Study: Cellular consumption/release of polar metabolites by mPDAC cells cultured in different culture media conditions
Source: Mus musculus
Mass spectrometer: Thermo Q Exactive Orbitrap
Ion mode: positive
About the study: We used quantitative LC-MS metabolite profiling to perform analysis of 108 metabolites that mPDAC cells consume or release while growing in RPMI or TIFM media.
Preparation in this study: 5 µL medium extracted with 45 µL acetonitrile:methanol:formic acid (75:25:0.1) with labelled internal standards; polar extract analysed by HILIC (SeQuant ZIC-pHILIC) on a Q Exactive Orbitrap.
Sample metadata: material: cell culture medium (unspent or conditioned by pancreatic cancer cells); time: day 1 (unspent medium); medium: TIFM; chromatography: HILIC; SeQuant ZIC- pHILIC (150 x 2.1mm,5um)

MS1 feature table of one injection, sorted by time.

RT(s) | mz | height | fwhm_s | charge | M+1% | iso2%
492 | 287.144 | 9.5e4 | 11 | - | - | -
492 | 352.161 | 9.1e4 | 9 | - | - | -
492 | 331.152 | 9.0e4 | 7 | - | - | -
492 | 252.145 | 6.9e4 | 12 | - | - | -
494 | 147.044 | 6.6e5 | 14 | - | - | -
494 | 123.044 | 5.9e5 | 13 | - | - | -
494 | 448.124 | 3.5e5 | 14 | - | - | -
494 | 527.098 | 3.0e5 | 16 | - | - | -
494 | 423.124 | 2.6e5 | 13 | - | - | -
494 | 212.106 | 2.4e5 | 13 | - | - | -
494 | 134.082 | 2.2e5 | 18 | - | - | -
494 | 119.050 | 2.0e5 | 15 | - | - | -
494 | 399.149 | 1.3e5 | 12 | - | - | -
494 | 280.093 | 1.3e5 | 15 | - | - | -
494 | 443.141 | 1.1e5 | 9 | - | - | -
494 | 445.165 | 1.0e5 | 8 | - | - | -
494 | 188.444 | 1.0e5 | 7 | - | - | -
494 | 228.124 | 9.8e4 | 9 | - | - | -
494 | 118.066 | 9.4e4 | 11 | - | - | -
494 | 521.119 | 9.2e4 | 8 | - | - | -
494 | 300.023 | 8.6e4 | 9 | - | - | -
494 | 356.373 | 8.4e4 | 11 | - | - | -
494 | 170.129 | 8.2e4 | 8 | - | - | -
494 | 330.179 | 6.3e4 | 8 | - | - | -
495 | 261.122 | 6.2e5 | 28 | - | - | -
495 | 250.052 | 2.6e5 | 15 | - | - | -
495 | 236.074 | 2.3e5 | 18 | - | - | -
495 | 183.079 | 1.8e5 | 12 | - | - | -
495 | 285.049 | 1.6e5 | 16 | - | - | -
495 | 361.030 | 1.4e5 | 16 | - | - | -
495 | 262.067 | 1.3e5 | 16 | - | - | -
496 | 283.053 | 5.3e5 | 22 | - | - | -
496 | 164.101 | 2.5e5 | 15 | - | - | -
496 | 182.091 | 2.2e5 | 7 | - | - | -
496 | 393.170 | 1.9e5 | 14 | - | - | -
496 | 212.087 | 1.6e5 | 11 | - | - | -
496 | 286.046 | 9.7e4 | 11 | - | - | -
496 | 363.026 | 6.9e4 | 8 | - | - | -
497 | 305.177 | 4.0e5 | 18 | 1 | 26 | -
497 | 275.104 | 2.6e5 | 18 | - | - | -
497 | 163.054 | 2.0e5 | 28 | - | - | -
497 | 212.107 | 1.9e5 | 13 | - | - | -
497 | 130.060 | 9.0e4 | 6 | - | - | -
497 | 226.181 | 8.3e4 | 9 | - | - | -
498 | 201.088 | 1.4e5 | 8 | - | - | -
498 | 104.067 | 1.2e5 | 12 | - | - | -
498 | 131.163 | 9.4e4 | 13 | - | - | -
498 | 229.200 | 9.3e4 | 13 | - | - | -
498 | 120.066 | 9.1e4 | 9 | - | - | -
498 | 305.034 | 8.5e4 | 7 | - | - | -
498 | 549.081 | 6.2e4 | 7 | - | - | -
500 | 250.140 | 2.8e5 | 8 | - | - | -
500 | 238.181 | 1.4e5 | 14 | - | - | -
501 | 267.119 | 3.9e5 | 18 | - | - | -
501 | 257.170 | 1.6e5 | 9 | - | - | -
501 | 302.148 | 1.4e5 | 13 | - | - | -
502 | 162.131 | 8.5e5 | 18 | - | - | -
502 | 315.159 | 4.0e5 | 17 | - | - | -
502 | 283.123 | 2.4e5 | 15 | - | - | -
502 | 638.053 | 2.1e5 | 11 | - | - | -
502 | 341.014 | 1.7e5 | 6 | - | - | -
502 | 132.077 | 1.5e5 | 15 | - | - | -
502 | 90.055 | 9.4e4 | 11 | - | - | -
503 | 86.060 | 4.4e5 | 54 | - | - | -
503 | 313.176 | 2.4e5 | 5 | - | - | -
504 | 159.516 | 5.3e5 | 4 | - | - | -
504 | 100.112 | 2.5e5 | 15 | - | - | -
504 | 400.245 | 2.2e5 | 85 | - | - | -
504 | 667.753 | 1.9e5 | 7 | - | - | -
505 | 162.091 | 7.5e5 | 8 | - | - | -
505 | 162.086 | 6.9e5 | 15 | - | - | -
505 | 120.102 | 5.0e5 | 43 | - | - | -
505 | 327.184 | 3.6e5 | 14 | - | - | -
505 | 668.691 | 1.8e5 | 11 | - | - | -
505 | 160.097 | 1.8e5 | 34 | - | - | -
507 | 221.126 | 8.3e5 | 15 | - | - | -
507 | 159.511 | 6.5e5 | 13 | - | - | -
507 | 256.784 | 2.9e5 | 17 | - | - | -
507 | 341.044 | 2.8e5 | 12 | - | - | -
507 | 146.713 | 2.5e5 | 13 | - | - | -
507 | 149.338 | 2.5e5 | 14 | - | - | -
507 | 109.808 | 2.3e5 | 11 | - | - | -
507 | 98.831 | 2.2e5 | 14 | - | - | -
507 | 96.145 | 2.1e5 | 14 | - | - | -
507 | 86.032 | 2.1e5 | 14 | - | - | -
507 | 638.338 | 1.9e5 | 13 | - | - | -
507 | 97.533 | 1.8e5 | 7 | - | - | -
508 | 424.002 | 8.6e5 | 10 | - | - | -
508 | 159.513 | 7.3e5 | 13 | - | - | -
508 | 753.790 | 4.3e5 | 10 | - | - | -
508 | 523.469 | 4.2e5 | 10 | - | - | -
508 | 159.453 | 4.0e5 | 11 | - | - | -
508 | 102.092 | 4.0e5 | 13 | - | - | -
508 | 464.266 | 3.6e5 | 14 | - | - | -
508 | 301.950 | 2.9e5 | 12 | - | - | -
508 | 211.764 | 2.8e5 | 12 | - | - | -
508 | 294.448 | 2.7e5 | 11 | - | - | -
508 | 245.197 | 2.6e5 | 11 | - | - | -
508 | 197.557 | 2.6e5 | 13 | - | - | -
508 | 99.431 | 2.5e5 | 12 | - | - | -
508 | 107.608 | 2.4e5 | 12 | - | - | -
508 | 133.073 | 2.4e5 | 13 | - | - | -
508 | 106.000 | 2.3e5 | 14 | - | - | -
508 | 165.626 | 2.3e5 | 17 | - | - | -
508 | 119.329 | 2.3e5 | 13 | - | - | -
508 | 115.996 | 2.3e5 | 11 | - | - | -
508 | 205.904 | 2.3e5 | 11 | - | - | -
508 | 98.002 | 2.1e5 | 13 | - | - | -
508 | 98.825 | 2.1e5 | 10 | - | - | -
508 | 89.217 | 2.1e5 | 12 | - | - | -
508 | 88.810 | 2.0e5 | 14 | - | - | -
508 | 121.901 | 1.9e5 | 15 | - | - | -
508 | 256.781 | 1.9e5 | 17 | - | - | -
508 | 123.886 | 1.9e5 | 13 | - | - | -
508 | 94.785 | 1.9e5 | 14 | - | - | -
508 | 108.151 | 1.9e5 | 15 | - | - | -
508 | 463.955 | 1.9e5 | 7 | - | - | -
508 | 125.920 | 1.9e5 | 13 | - | - | -
508 | 138.046 | 1.8e5 | 12 | - | - | -
508 | 93.019 | 1.8e5 | 11 | - | - | -
508 | 121.252 | 1.7e5 | 15 | - | - | -
508 | 93.455 | 1.7e5 | 12 | - | - | -
508 | 98.837 | 1.7e5 | 11 | - | - | -
508 | 86.420 | 1.7e5 | 12 | - | - | -
508 | 98.797 | 1.7e5 | 8 | - | - | -
508 | 85.261 | 1.6e5 | 15 | - | - | -
508 | 74.228 | 1.5e5 | 17 | - | - | -
508 | 74.241 | 1.5e5 | 15 | - | - | -
509 | 424.011 | 7.4e5 | 11 | - | - | -
509 | 148.043 | 6.2e5 | 11 | - | - | -
509 | 355.369 | 4.8e5 | 23 | - | - | -
509 | 638.069 | 4.4e5 | 14 | - | - | -
509 | 335.019 | 4.3e5 | 6 | - | - | -
509 | 865.308 | 4.2e5 | 10 | - | - | -
509 | 553.814 | 3.7e5 | 6 | - | - | -
509 | 294.444 | 3.6e5 | 12 | - | - | -
509 | 384.157 | 3.3e5 | 12 | - | - | -
509 | 188.447 | 3.3e5 | 10 | - | - | -
509 | 250.888 | 3.2e5 | 10 | - | - | -
509 | 586.855 | 3.1e5 | 12 | - | - | -
509 | 128.709 | 2.9e5 | 12 | - | - | -
509 | 264.962 | 2.7e5 | 13 | - | - | -
509 | 232.649 | 2.6e5 | 12 | - | - | -
509 | 192.272 | 2.6e5 | 12 | - | - | -
509 | 287.219 | 2.6e5 | 18 | - | - | -
509 | 115.618 | 2.5e5 | 14 | - | - | -
509 | 168.776 | 2.5e5 | 14 | - | - | -
509 | 119.963 | 2.4e5 | 11 | - | - | -
509 | 360.175 | 2.4e5 | 13 | - | - | -
509 | 144.157 | 2.4e5 | 15 | - | - | -
509 | 85.029 | 2.3e5 | 14 | - | - | -
509 | 437.021 | 2.2e5 | 18 | - | - | -
509 | 152.033 | 2.2e5 | 15 | - | - | -
509 | 395.817 | 2.2e5 | 15 | - | - | -
509 | 79.115 | 2.0e5 | 12 | - | - | -
509 | 75.486 | 2.0e5 | 13 | - | - | -
509 | 85.206 | 1.9e5 | 17 | - | - | -
509 | 463.118 | 1.9e5 | 13 | - | - | -
509 | 74.224 | 1.9e5 | 15 | - | - | -
509 | 80.151 | 1.8e5 | 14 | - | - | -
509 | 138.041 | 1.7e5 | 13 | - | - | -
509 | 98.834 | 1.7e5 | 17 | - | - | -
509 | 74.209 | 1.7e5 | 11 | - | - | -
509 | 72.699 | 1.6e5 | 13 | - | - | -
509 | 85.210 | 1.6e5 | 11 | - | - | -
509 | 82.647 | 1.6e5 | 14 | - | - | -
509 | 74.244 | 1.6e5 | 14 | - | - | -
509 | 130.864 | 1.5e5 | 15 | - | - | -
509 | 98.823 | 1.5e5 | 20 | - | - | -
510 | 169.136 | 5.7e5 | 14 | - | - | -
510 | 128.954 | 4.5e5 | 18 | - | - | -
510 | 668.217 | 4.5e5 | 14 | - | - | -
510 | 148.097 | 4.2e5 | 106 | - | - | -
510 | 159.571 | 3.8e5 | 13 | - | - | -
510 | 384.585 | 3.5e5 | 14 | - | - | -
510 | 184.731 | 3.0e5 | 14 | - | - | -
510 | 350.414 | 2.9e5 | 12 | - | - | -
510 | 166.988 | 2.8e5 | 8 | - | - | -
510 | 85.212 | 2.8e5 | 6 | - | - | -
510 | 216.328 | 2.8e5 | 12 | - | - | -
510 | 206.260 | 2.7e5 | 12 | - | - | -
510 | 167.053 | 2.7e5 | 7 | - | - | -
510 | 279.102 | 2.7e5 | 7 | - | - | -
510 | 340.857 | 2.7e5 | 5 | - | - | -
510 | 138.051 | 2.6e5 | 10 | - | - | -
510 | 221.041 | 2.5e5 | 13 | - | - | -
510 | 115.993 | 2.5e5 | 14 | - | - | -
510 | 74.227 | 2.2e5 | 13 | - | - | -
510 | 115.959 | 2.2e5 | 14 | - | - | -
510 | 506.436 | 2.2e5 | 15 | - | - | -
510 | 88.776 | 2.1e5 | 12 | - | - | -
510 | 81.207 | 2.1e5 | 14 | - | - | -
510 | 85.189 | 2.1e5 | 10 | - | - | -
510 | 469.813 | 2.1e5 | 17 | - | - | -
510 | 138.056 | 2.0e5 | 14 | - | - | -
510 | 312.403 | 2.0e5 | 11 | - | - | -
510 | 566.676 | 1.9e5 | 13 | - | - | -
510 | 260.949 | 1.9e5 | 10 | - | - | -
510 | 94.340 | 1.8e5 | 14 | - | - | -
510 | 74.852 | 1.8e5 | 12 | - | - | -
510 | 87.603 | 1.6e5 | 17 | - | - | -
510 | 98.953 | 1.6e5 | 10 | - | - | -
510 | 82.284 | 1.4e5 | 11 | - | - | -
510 | 85.237 | 1.3e5 | 14 | - | - | -
511 | 162.128 | 8.5e5 | 17 | - | - | -
511 | 463.990 | 3.1e5 | 11 | - | - | -
511 | 92.482 | 2.4e5 | 15 | - | - | -
511 | 85.216 | 2.1e5 | 17 | - | - | -
511 | 71.804 | 1.8e5 | 15 | - | - | -
511 | 85.214 | 1.8e5 | 13 | - | - | -
513 | 162.087 | 5.8e5 | 7 | - | - | -
513 | 411.563 | 2.4e5 | 6 | - | - | -
513 | 257.150 | 2.2e5 | 8 | - | - | -
514 | 464.287 | 2.0e5 | 5 | - | - | -
515 | 223.158 | 4.3e5 | 12 | - | - | -
515 | 142.134 | 1.6e5 | 23 | - | - | -
515 | 350.419 | 1.4e5 | 8 | - | - | -
516 | 295.173 | 2.7e5 | 14 | - | - | -
516 | 163.054 | 2.2e5 | 17 | - | - | -
516 | 175.108 | 1.7e5 | 12 | - | - | -
516 | 76.076 | 1.5e5 | 12 | - | - | -
516 | 184.109 | 1.3e5 | 7 | - | - | -
516 | 103.087 | 9.3e4 | 11 | - | - | -
516 | 240.176 | 9.2e4 | 11 | - | - | -
519 | 448.195 | 4.8e5 | 8 | - | - | -
519 | 180.116 | 3.9e5 | 14 | - | - | -
519 | 372.292 | 2.5e5 | 17 | - | - | -
519 | 182.132 | 2.0e5 | 8 | - | - | -
519 | 330.170 | 1.4e5 | 13 | - | - | -
519 | 285.225 | 1.0e5 | 11 | - | - | -
519 | 310.239 | 9.7e4 | 39 | - | - | -
519 | 255.147 | 9.4e4 | 10 | - | - | -
519 | 302.148 | 9.2e4 | 19 | - | - | -
519 | 105.068 | 7.7e4 | 17 | - | - | -
519 | 92.071 | 5.4e4 | 20 | - | - | -
520 | 193.053 | 7.0e5 | 13 | - | - | -
520 | 243.110 | 1.4e5 | 17 | - | - | -
520 | 172.070 | 1.2e5 | 10 | - | - | -
520 | 226.108 | 9.5e4 | 25 | - | - | -
520 | 174.113 | 8.2e4 | 14 | - | - | -
520 | 245.150 | 6.9e4 | 22 | - | - | -
520 | 136.062 | 6.0e4 | 13 | - | - | -
520 | 468.391 | 5.5e4 | 24 | - | - | -
520 | 106.972 | 5.0e4 | 13 | - | - | -
521 | 170.067 | 6.4e5 | 12 | - | - | -
521 | 188.036 | 3.7e5 | 13 | - | - | -
521 | 173.075 | 1.3e5 | 10 | - | - | -
521 | 203.053 | 8.7e4 | 7 | - | - | -
521 | 76.031 | 7.4e4 | 10 | - | - | -
521 | 136.097 | 7.0e4 | 30 | - | - | -
521 | 276.145 | 5.9e4 | 24 | - | - | -
521 | 250.179 | 5.8e4 | 16 | - | - | -
521 | 234.918 | 4.8e4 | 12 | - | - | -
522 | 173.066 | 7.7e5 | 12 | - | - | -
522 | 143.082 | 4.3e5 | 16 | - | - | -
522 | 161.097 | 1.1e5 | 24 | - | - | -
522 | 638.062 | 8.8e4 | 8 | - | - | -
522 | 168.124 | 8.7e4 | 26 | - | - | -
522 | 326.197 | 7.0e4 | 18 | - | - | -
522 | 518.902 | 5.4e4 | 12 | - | - | -
522 | 203.103 | 5.0e4 | 18 | - | - | -
523 | 254.163 | 6.5e5 | 17 | - | - | -
523 | 149.027 | 4.0e5 | 10 | - | - | -
523 | 246.243 | 8.7e4 | 38 | - | - | -
523 | 215.035 | 8.5e4 | 8 | - | - | -
523 | 210.113 | 6.9e4 | 11 | - | - | -
523 | 422.870 | 6.6e4 | 13 | - | - | -
523 | 149.111 | 6.3e4 | 8 | - | - | -
523 | 107.081 | 6.1e4 | 7 | - | - | -
523 | 522.873 | 5.9e4 | 20 | - | - | -
523 | 174.149 | 5.5e4 | 35 | - | - | -
523 | 177.124 | 4.6e4 | 18 | - | - | -
523 | 160.181 | 4.6e4 | 8 | - | - | -
525 | 145.098 | 3.0e5 | 25 | - | - | -
525 | 165.114 | 1.9e5 | 48 | - | - | -
525 | 415.213 | 1.8e5 | 45 | - | - | -
525 | 261.139 | 1.3e5 | 18 | - | - | -
525 | 176.140 | 1.0e5 | 13 | - | - | -
525 | 316.189 | 5.8e4 | 17 | - | - | -
525 | 482.407 | 5.5e4 | 25 | - | - | -
525 | 396.917 | 5.3e4 | 22 | - | - | -
525 | 168.097 | 4.7e4 | 16 | - | - | -
525 | 500.891 | 4.5e4 | 23 | - | - | -
525 | 284.198 | 4.4e4 | 18 | - | - | -
525 | 125.091 | 3.7e4 | 30 | - | - | -
526 | 156.077 | 5.2e5 | 42 | - | - | -
526 | 128.954 | 4.8e5 | 20 | - | - | -
526 | 252.140 | 2.1e5 | 14 | - | - | -
526 | 159.508 | 9.5e4 | 16 | - | - | -
526 | 638.036 | 7.8e4 | 11 | - | - | -
526 | 401.888 | 6.1e4 | 18 | - | - | -
526 | 288.193 | 4.3e4 | 13 | - | - | -
527 | 180.087 | 1.1e5 | 14 | - | - | -
527 | 79.990 | 6.3e4 | 19 | - | - | -
527 | 319.172 | 6.3e4 | 10 | - | - | -
527 | 144.928 | 6.2e4 | 14 | - | - | -
527 | 181.140 | 4.7e4 | 17 | - | - | -
527 | 240.171 | 4.4e4 | 16 | - | - | -
527 | 274.937 | 4.3e4 | 6 | - | - | -
527 | 127.922 | 4.2e4 | 19 | - | - | -
527 | 244.933 | 4.1e4 | 10 | - | - | -
528 | 217.111 | 1.3e5 | 12 | - | - | -
528 | 234.118 | 1.2e5 | 12 | - | - | -
528 | 211.089 | 6.6e4 | 11 | - | - | -
528 | 184.064 | 6.3e4 | 13 | - | - | -
528 | 190.050 | 5.2e4 | 12 | - | - | -
528 | 318.301 | 4.6e4 | 13 | - | - | -
528 | 130.098 | 4.2e4 | 23 | - | - | -
528 | 268.105 | 4.0e4 | 12 | - | - | -
528 | 286.734 | 3.9e4 | 12 | - | - | -
529 | 122.027 | 1.3e5 | 17 | - | - | -
529 | 136.043 | 1.2e5 | 24 | - | - | -
529 | 228.100 | 7.4e4 | 10 | - | - | -
529 | 299.204 | 7.0e4 | 16 | - | - | -
529 | 405.201 | 6.2e4 | 20 | - | - | -
529 | 394.354 | 5.9e4 | 34 | - | - | -
529 | 104.076 | 5.6e4 | 13 | - | - | -
529 | 118.082 | 5.3e4 | 26 | - | - | -
529 | 424.364 | 4.5e4 | 24 | - | - | -
529 | 138.067 | 3.9e4 | 18 | - | - | -
529 | 142.117 | 3.8e4 | 14 | - | - | -
531 | 300.260 | 1.5e5 | 14 | - | - | -
531 | 280.154 | 9.1e4 | 20 | - | - | -
531 | 154.117 | 6.5e4 | 14 | - | - | -
531 | 266.127 | 6.4e4 | 12 | - | - | -
531 | 198.191 | 5.8e4 | 10 | - | - | -
531 | 186.107 | 4.8e4 | 5 | - | - | -
531 | 278.904 | 4.7e4 | 11 | - | - | -
531 | 452.396 | 4.3e4 | 6 | - | - | -
531 | 106.046 | 4.1e4 | 11 | - | - | -
532 | 211.130 | 1.4e5 | 14 | - | - | -
532 | 189.088 | 1.0e5 | 14 | - | - | -
532 | 197.151 | 7.4e4 | 14 | - | - | -
532 | 247.130 | 6.8e4 | 11 | - | - | -
532 | 444.896 | 4.7e4 | 10 | - | - | -
532 | 271.143 | 4.7e4 | 8 | - | - | -
532 | 192.144 | 4.6e4 | 11 | - | - | -
532 | 171.121 | 4.1e4 | 16 | - | - | -
532 | 154.087 | 4.0e4 | 31 | - | - | -
532 | 753.782 | 3.9e4 | 8 | - | - | -
532 | 155.118 | 3.7e4 | 25 | - | - | -
532 | 256.176 | 3.7e4 | 26 | - | - | -
533 | 289.153 | 4.0e5 | 13 | - | - | -
533 | 158.057 | 1.1e5 | 11 | - | - | -
533 | 174.098 | 8.6e4 | 13 | - | - | -
533 | 163.110 | 6.7e4 | 11 | - | - | -
533 | 262.125 | 5.6e4 | 18 | - | - | -
533 | 138.092 | 5.4e4 | 22 | - | - | -
533 | 220.064 | 5.3e4 | 12 | - | - | -
533 | 292.153 | 4.0e4 | 12 | - | - | -
534 | 150.634 | 1.4e5 | 14 | - | - | -
534 | 148.061 | 7.9e4 | 13 | - | - | -
534 | 171.138 | 4.9e4 | 24 | - | - | -
534 | 186.113 | 4.4e4 | 23 | - | - | -
534 | 212.066 | 4.3e4 | 13 | - | - | -
535 | 212.114 | 1.2e5 | 12 | - | - | -
535 | 253.079 | 1.2e5 | 12 | - | - | -
535 | 263.136 | 1.2e5 | 10 | - | - | -
535 | 337.135 | 5.7e4 | 12 | - | - | -
535 | 272.127 | 4.7e4 | 13 | - | - | -
535 | 118.091 | 4.5e4 | 17 | - | - | -
537 | 357.136 | 1.5e5 | 12 | - | - | -
537 | 260.975 | 9.1e4 | 11 | - | - | -
537 | 147.077 | 7.0e4 | 23 | - | - | -
537 | 302.157 | 4.5e4 | 14 | - | - | -
537 | 289.135 | 4.0e4 | 6 | - | - | -
538 | 320.167 | 5.5e5 | 13 | - | - | -
538 | 238.992 | 1.5e5 | 11 | - | - | -
538 | 172.097 | 1.1e5 | 29 | - | - | -
538 | 240.990 | 5.7e4 | 10 | - | - | -
538 | 94.053 | 5.2e4 | 38 | - | - | -
538 | 686.200 | 4.2e4 | 13 | - | - | -
538 | 228.233 | 3.9e4 | 22 | - | - | -
539 | 354.338 | 5.7e5 | 5 | - | - | -
539 | 203.016 | 2.6e5 | 11 | - | - | -
539 | 391.285 | 2.5e5 | 14 | - | - | -
539 | 205.069 | 2.1e5 | 12 | - | - | -
539 | 310.311 | 1.7e5 | 30 | - | - | -
539 | 336.327 | 1.3e5 | 14 | - | - | -
539 | 356.373 | 1.3e5 | 19 | - | - | -
539 | 352.322 | 1.0e5 | 6 | - | - | -
539 | 376.898 | 6.8e4 | 14 | - | - | -
539 | 350.327 | 5.8e4 | 17 | - | - | -
539 | 264.160 | 5.7e4 | 8 | - | - | -
539 | 681.484 | 5.7e4 | 8 | - | - | -
539 | 278.212 | 5.5e4 | 25 | - | - | -
539 | 419.317 | 5.5e4 | 20 | - | - | -
539 | 278.249 | 5.4e4 | 14 | - | - | -
539 | 214.181 | 5.3e4 | 16 | - | - | -
539 | 424.042 | 4.9e4 | 8 | - | - | -
539 | 310.202 | 4.7e4 | 7 | - | - | -
539 | 212.165 | 4.4e4 | 8 | - | - | -
539 | 366.374 | 4.4e4 | 12 | - | - | -
539 | 496.422 | 4.0e4 | 5 | - | - | -
540 | 687.203 | 2.4e5 | 14 | - | - | -
540 | 181.034 | 1.5e5 | 8 | - | - | -
540 | 82.048 | 4.5e4 | 26 | - | - | -
541 | 259.114 | 2.8e5 | 13 | 1 | 17 | -
541 | 720.020 | 2.2e5 | 17 | - | - | -
541 | 722.978 | 1.0e5 | 7 | - | - | -
